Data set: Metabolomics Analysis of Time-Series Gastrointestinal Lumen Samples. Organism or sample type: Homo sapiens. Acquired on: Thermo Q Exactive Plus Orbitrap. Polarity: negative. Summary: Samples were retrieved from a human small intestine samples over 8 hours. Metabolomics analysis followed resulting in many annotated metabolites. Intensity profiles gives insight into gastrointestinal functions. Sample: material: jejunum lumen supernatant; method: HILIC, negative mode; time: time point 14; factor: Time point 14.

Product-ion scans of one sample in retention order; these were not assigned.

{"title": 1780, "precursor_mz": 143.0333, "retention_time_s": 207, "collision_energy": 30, "peaks": [[99.044, 680], [119.098, 598], [138.035, 609], [143.034, 999]]}

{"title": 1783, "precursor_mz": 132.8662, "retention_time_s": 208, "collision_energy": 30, "peaks": [[53.961, 21], [95.889, 26], [127.962, 23], [132.866, 999]]}

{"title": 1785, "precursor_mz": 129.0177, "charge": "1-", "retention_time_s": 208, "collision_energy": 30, "peaks": [[51.600, 62], [57.528, 70], [75.601, 70], [84.001, 64], [85.028, 999], [93.871, 67], [123.411, 69]]}

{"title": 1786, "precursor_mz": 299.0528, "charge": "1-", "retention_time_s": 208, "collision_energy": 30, "peaks": [[114.054, 999], [162.027, 185], [175.159, 210]]}

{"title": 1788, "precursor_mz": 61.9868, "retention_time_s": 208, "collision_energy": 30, "peaks": [[61.987, 999]]}

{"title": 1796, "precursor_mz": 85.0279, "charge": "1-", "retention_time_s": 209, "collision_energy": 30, "peaks": [[50.814, 115], [65.497, 162], [85.028, 999]]}

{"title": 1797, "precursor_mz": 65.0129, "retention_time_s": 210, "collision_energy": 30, "peaks": [[58.364, 12], [58.971, 11], [59.227, 10], [61.884, 11], [65.013, 999]]}

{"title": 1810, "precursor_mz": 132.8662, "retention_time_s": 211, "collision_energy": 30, "peaks": [[121.374, 27], [132.866, 999]]}

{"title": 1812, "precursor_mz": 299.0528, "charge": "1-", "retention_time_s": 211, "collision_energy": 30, "peaks": [[58.971, 240], [73.004, 270], [82.969, 214], [114.055, 999], [120.009, 226], [228.787, 241]]}

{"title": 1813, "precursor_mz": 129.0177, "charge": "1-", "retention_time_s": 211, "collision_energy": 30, "peaks": [[50.079, 135], [62.994, 125], [85.028, 999], [87.946, 140]]}

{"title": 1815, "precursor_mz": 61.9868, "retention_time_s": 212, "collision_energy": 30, "peaks": [[61.987, 999]]}

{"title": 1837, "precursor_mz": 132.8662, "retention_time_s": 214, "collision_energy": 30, "peaks": [[52.912, 28], [55.659, 24], [58.673, 23], [105.180, 26], [132.866, 999]]}

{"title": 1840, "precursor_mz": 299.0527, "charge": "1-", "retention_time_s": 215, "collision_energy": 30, "peaks": [[114.054, 999], [160.162, 240], [161.833, 264]]}

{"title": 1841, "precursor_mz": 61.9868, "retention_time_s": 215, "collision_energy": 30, "peaks": [[61.987, 999]]}

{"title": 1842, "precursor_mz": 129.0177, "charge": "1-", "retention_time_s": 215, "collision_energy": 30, "peaks": [[61.117, 999]]}

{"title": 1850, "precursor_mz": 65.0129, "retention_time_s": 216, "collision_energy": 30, "peaks": [[53.192, 10], [53.262, 10], [65.013, 999]]}

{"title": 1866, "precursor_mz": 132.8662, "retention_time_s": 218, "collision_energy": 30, "peaks": [[51.944, 25], [55.009, 26], [61.321, 23], [67.458, 22], [132.866, 999]]}

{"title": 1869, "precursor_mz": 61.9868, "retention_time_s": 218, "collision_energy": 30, "peaks": [[61.987, 999]]}

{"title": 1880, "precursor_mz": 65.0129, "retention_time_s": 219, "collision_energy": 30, "peaks": [[59.020, 9], [65.013, 999]]}

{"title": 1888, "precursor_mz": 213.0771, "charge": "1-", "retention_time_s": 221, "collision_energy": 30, "peaks": [[63.961, 37], [64.969, 97], [136.042, 12], [139.038, 17], [147.099, 43], [149.115, 115], [169.099, 13], [177.902, 17], [197.990, 15], [213.077, 999]]}

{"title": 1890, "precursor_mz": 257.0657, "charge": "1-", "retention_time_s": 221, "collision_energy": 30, "peaks": [[59.012, 243], [74.891, 42], [81.072, 46], [123.007, 70], [125.023, 999], [167.033, 47], [179.033, 88], [197.044, 724], [257.066, 959]]}

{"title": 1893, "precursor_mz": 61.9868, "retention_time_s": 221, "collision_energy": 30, "peaks": [[61.987, 999]]}

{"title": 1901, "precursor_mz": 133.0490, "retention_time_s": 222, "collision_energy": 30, "peaks": [[63.036, 200], [74.781, 196], [87.043, 999], [123.767, 231], [130.248, 197]]}

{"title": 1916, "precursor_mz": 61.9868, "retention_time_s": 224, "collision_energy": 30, "peaks": [[61.987, 999]]}

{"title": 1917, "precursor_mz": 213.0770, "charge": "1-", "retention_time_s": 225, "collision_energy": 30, "peaks": [[63.961, 51], [64.969, 113], [93.053, 18], [113.059, 13], [125.060, 13], [142.003, 13], [147.099, 48], [149.115, 102], [197.990, 14], [213.077, 999]]}

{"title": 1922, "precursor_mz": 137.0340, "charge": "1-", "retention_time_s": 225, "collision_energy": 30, "peaks": [[93.044, 999], [137.034, 201]]}

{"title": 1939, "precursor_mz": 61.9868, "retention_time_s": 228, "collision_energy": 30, "peaks": [[61.987, 999]]}

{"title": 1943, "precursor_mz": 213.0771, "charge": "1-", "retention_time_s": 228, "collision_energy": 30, "peaks": [[63.961, 50], [64.969, 120], [93.053, 12], [136.042, 16], [147.099, 48], [149.115, 100], [153.054, 37], [177.902, 14], [197.991, 32], [213.077, 999]]}

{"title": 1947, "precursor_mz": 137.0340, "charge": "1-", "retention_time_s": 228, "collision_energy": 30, "peaks": [[86.092, 106], [93.044, 999], [113.155, 118]]}

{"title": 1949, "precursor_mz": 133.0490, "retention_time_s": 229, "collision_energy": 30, "peaks": [[87.043, 999], [108.935, 111], [133.050, 290]]}

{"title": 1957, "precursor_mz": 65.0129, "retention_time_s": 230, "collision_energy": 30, "peaks": [[64.005, 20], [65.013, 999]]}

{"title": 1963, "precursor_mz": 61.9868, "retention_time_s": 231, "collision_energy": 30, "peaks": [[61.987, 999]]}

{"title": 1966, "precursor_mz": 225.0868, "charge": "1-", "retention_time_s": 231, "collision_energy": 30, "peaks": [[59.012, 52], [71.012, 64], [112.039, 61], [113.070, 52], [153.066, 149], [165.065, 286], [167.045, 58], [181.097, 698], [207.076, 37], [225.089, 999]]}

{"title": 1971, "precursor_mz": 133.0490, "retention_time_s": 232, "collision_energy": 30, "peaks": [[54.992, 529], [58.954, 582], [87.044, 999]]}

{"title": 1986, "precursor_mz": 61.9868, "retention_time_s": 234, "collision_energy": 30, "peaks": [[61.987, 999]]}

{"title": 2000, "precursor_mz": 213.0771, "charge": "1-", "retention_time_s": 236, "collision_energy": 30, "peaks": [[63.961, 45], [64.969, 114], [93.052, 10], [142.003, 11], [147.100, 20], [149.115, 95], [156.011, 11], [177.902, 21], [197.990, 43], [213.077, 999]]}

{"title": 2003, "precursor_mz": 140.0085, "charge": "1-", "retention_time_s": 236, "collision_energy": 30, "peaks": [[60.052, 160], [97.003, 999], [105.654, 170], [106.562, 140], [131.121, 177]]}

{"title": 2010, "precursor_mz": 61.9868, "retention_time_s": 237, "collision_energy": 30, "peaks": [[61.987, 999]]}

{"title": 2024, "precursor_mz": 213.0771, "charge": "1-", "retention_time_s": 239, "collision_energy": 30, "peaks": [[63.961, 48], [64.969, 102], [92.049, 12], [142.003, 17], [147.100, 40], [149.115, 88], [169.048, 12], [177.902, 24], [197.991, 38], [213.077, 999]]}

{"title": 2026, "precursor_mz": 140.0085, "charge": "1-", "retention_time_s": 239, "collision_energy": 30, "peaks": [[55.559, 103], [59.171, 127], [87.689, 117], [97.003, 999], [127.034, 100], [136.866, 119]]}

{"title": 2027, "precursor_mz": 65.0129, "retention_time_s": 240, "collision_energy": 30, "peaks": [[64.005, 13], [65.013, 999]]}

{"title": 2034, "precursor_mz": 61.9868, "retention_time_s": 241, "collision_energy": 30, "peaks": [[61.987, 999]]}

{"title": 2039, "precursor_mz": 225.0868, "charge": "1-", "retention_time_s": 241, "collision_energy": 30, "peaks": [[59.012, 67], [71.012, 95], [112.039, 65], [113.071, 76], [153.065, 141], [165.065, 259], [167.045, 62], [181.097, 622], [207.077, 67], [225.088, 999]]}

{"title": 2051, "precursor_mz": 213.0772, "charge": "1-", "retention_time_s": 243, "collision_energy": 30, "peaks": [[63.961, 45], [64.969, 135], [93.052, 15], [142.003, 12], [147.099, 36], [149.115, 96], [152.965, 9], [177.902, 17], [197.991, 21], [213.077, 999]]}

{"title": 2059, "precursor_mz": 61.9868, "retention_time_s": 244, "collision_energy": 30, "peaks": [[61.987, 999]]}

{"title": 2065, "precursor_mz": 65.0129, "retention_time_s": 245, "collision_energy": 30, "peaks": [[52.929, 9], [54.977, 11], [65.013, 999]]}

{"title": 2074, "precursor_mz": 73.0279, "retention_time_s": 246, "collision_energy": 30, "peaks": [[70.291, 77], [73.028, 999]]}

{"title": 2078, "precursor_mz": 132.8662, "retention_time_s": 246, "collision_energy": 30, "peaks": [[50.975, 26], [71.967, 31], [103.909, 26], [132.866, 999]]}

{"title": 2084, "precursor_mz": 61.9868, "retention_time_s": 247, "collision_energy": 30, "peaks": [[61.987, 999]]}

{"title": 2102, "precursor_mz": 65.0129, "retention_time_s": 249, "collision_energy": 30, "peaks": [[53.385, 11], [65.013, 999]]}

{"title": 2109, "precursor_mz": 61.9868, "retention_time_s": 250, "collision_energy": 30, "peaks": [[61.987, 999]]}

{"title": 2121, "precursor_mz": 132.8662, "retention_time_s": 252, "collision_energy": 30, "peaks": [[56.193, 24], [70.353, 26], [70.702, 25], [98.375, 24], [132.866, 999]]}

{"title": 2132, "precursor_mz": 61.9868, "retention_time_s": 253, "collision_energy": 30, "peaks": [[61.987, 999]]}

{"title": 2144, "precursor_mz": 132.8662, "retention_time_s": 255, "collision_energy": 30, "peaks": [[59.984, 21], [101.364, 21], [125.134, 28], [132.866, 999]]}

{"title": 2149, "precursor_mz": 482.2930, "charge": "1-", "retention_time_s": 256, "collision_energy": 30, "peaks": [[66.946, 10], [72.998, 7], [77.901, 8], [106.135, 8], [304.201, 11], [473.700, 11], [482.293, 999]]}

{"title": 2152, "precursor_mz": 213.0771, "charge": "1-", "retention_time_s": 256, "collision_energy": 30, "peaks": [[63.961, 19], [64.969, 126], [92.049, 14], [93.053, 11], [125.059, 17], [147.099, 53], [149.115, 104], [177.902, 15], [197.990, 21], [213.077, 999]]}

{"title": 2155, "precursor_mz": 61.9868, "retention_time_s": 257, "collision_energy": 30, "peaks": [[61.987, 999]]}

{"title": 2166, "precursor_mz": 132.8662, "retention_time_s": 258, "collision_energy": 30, "peaks": [[60.140, 23], [70.518, 20], [103.694, 21], [132.866, 999]]}

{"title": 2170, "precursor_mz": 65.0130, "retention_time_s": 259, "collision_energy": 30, "peaks": [[64.005, 22], [65.013, 999]]}

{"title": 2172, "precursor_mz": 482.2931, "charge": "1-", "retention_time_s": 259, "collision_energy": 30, "peaks": [[53.587, 32], [53.590, 13], [120.570, 12], [197.468, 21], [304.199, 5], [482.293, 999]]}

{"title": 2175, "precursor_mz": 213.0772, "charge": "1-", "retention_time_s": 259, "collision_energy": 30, "peaks": [[63.961, 42], [64.969, 131], [125.059, 19], [136.043, 13], [147.099, 48], [149.115, 107], [177.039, 38], [177.902, 40], [197.991, 31], [213.077, 999]]}

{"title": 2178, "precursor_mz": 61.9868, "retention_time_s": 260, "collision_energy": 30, "peaks": [[61.987, 999]]}

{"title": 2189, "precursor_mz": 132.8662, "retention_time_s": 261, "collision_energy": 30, "peaks": [[56.166, 22], [77.284, 23], [92.759, 20], [127.447, 22], [132.866, 999]]}

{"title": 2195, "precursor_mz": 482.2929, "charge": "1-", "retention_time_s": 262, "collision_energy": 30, "peaks": [[53.587, 30], [53.591, 13], [120.570, 11], [197.450, 19], [482.293, 999]]}

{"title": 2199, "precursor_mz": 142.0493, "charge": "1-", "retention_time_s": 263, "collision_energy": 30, "peaks": [[56.650, 379], [62.124, 314], [66.253, 350], [75.956, 346], [100.039, 999], [101.196, 310], [112.341, 324], [127.358, 365], [131.363, 302]]}

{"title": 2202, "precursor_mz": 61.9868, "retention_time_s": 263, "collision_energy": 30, "peaks": [[61.987, 999]]}

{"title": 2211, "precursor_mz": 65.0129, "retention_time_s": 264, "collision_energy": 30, "peaks": [[50.512, 11], [65.013, 999]]}

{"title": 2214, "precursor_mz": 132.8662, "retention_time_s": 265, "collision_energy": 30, "peaks": [[74.488, 21], [74.748, 17], [93.460, 19], [99.562, 19], [99.930, 20], [132.866, 999]]}

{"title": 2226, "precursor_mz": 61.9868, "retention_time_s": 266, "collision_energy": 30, "peaks": [[61.987, 999]]}

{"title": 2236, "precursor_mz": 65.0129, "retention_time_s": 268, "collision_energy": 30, "peaks": [[53.741, 11], [65.013, 999]]}

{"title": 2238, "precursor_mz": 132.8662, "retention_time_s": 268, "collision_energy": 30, "peaks": [[62.493, 19], [72.793, 19], [89.654, 19], [96.348, 21], [132.866, 999]]}

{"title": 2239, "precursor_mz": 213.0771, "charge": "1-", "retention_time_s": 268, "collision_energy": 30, "peaks": [[63.961, 40], [64.969, 138], [93.052, 11], [115.002, 13], [123.055, 16], [136.044, 10], [147.099, 50], [149.115, 88], [197.991, 14], [213.077, 999]]}

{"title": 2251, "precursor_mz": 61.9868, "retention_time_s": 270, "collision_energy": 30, "peaks": [[61.987, 999]]}

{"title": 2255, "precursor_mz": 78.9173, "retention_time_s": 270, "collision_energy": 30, "peaks": [[78.917, 999]]}

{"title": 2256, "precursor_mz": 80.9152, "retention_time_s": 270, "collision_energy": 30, "peaks": [[80.915, 999]]}

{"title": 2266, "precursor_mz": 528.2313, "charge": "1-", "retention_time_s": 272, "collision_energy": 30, "peaks": [[78.917, 999], [197.186, 66], [448.303, 46]]}

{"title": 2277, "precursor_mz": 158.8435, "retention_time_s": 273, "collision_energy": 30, "peaks": [[78.917, 999], [158.843, 179]]}

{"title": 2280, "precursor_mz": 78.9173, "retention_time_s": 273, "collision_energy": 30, "peaks": [[78.917, 999]]}

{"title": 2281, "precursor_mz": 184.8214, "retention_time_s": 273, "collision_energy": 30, "peaks": [[80.915, 864], [97.003, 23], [184.821, 999]]}

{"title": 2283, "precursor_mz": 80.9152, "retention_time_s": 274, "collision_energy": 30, "peaks": [[80.915, 999]]}

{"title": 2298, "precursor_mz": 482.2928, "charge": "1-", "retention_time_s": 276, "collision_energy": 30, "peaks": [[52.993, 6], [176.192, 7], [255.711, 6], [373.361, 6], [403.828, 8], [475.858, 7], [482.293, 999]]}

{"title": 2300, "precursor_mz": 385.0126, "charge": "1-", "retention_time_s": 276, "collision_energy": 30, "peaks": [[78.917, 999], [80.915, 26]]}

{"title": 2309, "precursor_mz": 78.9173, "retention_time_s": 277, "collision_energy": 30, "peaks": [[78.917, 999]]}

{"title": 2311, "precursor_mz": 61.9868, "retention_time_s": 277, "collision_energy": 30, "peaks": [[61.987, 999]]}

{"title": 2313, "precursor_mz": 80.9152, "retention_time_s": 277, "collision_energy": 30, "peaks": [[80.915, 999]]}

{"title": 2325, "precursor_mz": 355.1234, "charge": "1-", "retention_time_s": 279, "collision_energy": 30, "peaks": [[75.993, 66], [78.916, 59], [80.915, 108], [131.033, 101], [132.154, 59], [181.082, 72], [219.268, 59], [271.798, 60], [277.092, 999], [314.662, 60]]}

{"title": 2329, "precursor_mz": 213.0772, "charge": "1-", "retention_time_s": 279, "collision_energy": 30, "peaks": [[63.961, 44], [64.969, 136], [132.866, 64], [134.864, 78], [142.004, 17], [145.049, 16], [147.099, 42], [149.115, 109], [197.990, 19], [213.077, 999]]}

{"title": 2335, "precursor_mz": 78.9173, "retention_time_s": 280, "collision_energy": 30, "peaks": [[78.917, 999]]}

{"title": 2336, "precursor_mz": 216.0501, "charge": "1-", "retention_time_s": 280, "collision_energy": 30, "peaks": [[54.011, 7], [54.014, 6], [107.076, 7], [134.864, 46], [136.861, 8], [201.047, 10], [216.050, 999]]}

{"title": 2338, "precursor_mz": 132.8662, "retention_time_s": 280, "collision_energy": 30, "peaks": [[71.956, 21], [120.045, 20], [132.866, 999]]}

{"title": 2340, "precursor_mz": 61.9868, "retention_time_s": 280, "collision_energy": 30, "peaks": [[61.987, 999]]}

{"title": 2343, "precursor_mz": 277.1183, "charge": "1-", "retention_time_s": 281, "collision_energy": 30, "peaks": [[59.012, 210], [85.028, 331], [87.055, 561], [129.065, 999], [131.033, 673], [144.037, 46], [147.044, 175], [164.070, 543], [191.118, 609], [277.119, 733]]}

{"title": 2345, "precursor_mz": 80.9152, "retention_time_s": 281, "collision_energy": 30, "peaks": [[80.915, 999]]}

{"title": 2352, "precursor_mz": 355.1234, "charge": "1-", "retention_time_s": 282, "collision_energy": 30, "peaks": [[71.053, 64], [85.028, 94], [131.034, 120], [277.091, 999], [282.233, 74], [304.221, 75], [325.076, 71]]}

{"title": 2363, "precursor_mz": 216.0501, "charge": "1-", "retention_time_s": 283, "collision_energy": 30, "peaks": [[54.011, 10], [54.014, 6], [216.050, 999]]}

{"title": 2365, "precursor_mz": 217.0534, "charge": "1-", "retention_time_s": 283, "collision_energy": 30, "peaks": [[60.885, 15], [173.044, 24], [217.053, 999]]}

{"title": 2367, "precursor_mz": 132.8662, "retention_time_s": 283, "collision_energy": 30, "peaks": [[97.807, 11], [126.686, 11], [132.866, 999]]}

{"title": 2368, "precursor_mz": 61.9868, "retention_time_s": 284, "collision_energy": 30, "peaks": [[61.987, 999]]}

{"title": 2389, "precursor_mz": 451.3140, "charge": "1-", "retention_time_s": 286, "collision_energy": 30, "peaks": [[74.023, 276], [75.026, 56], [76.027, 104], [113.994, 12], [139.815, 10], [204.869, 11], [383.910, 10], [451.314, 999]]}

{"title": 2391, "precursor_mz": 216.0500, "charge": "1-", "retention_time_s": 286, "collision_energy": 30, "peaks": [[65.049, 25], [112.084, 31], [182.140, 29], [216.050, 999]]}
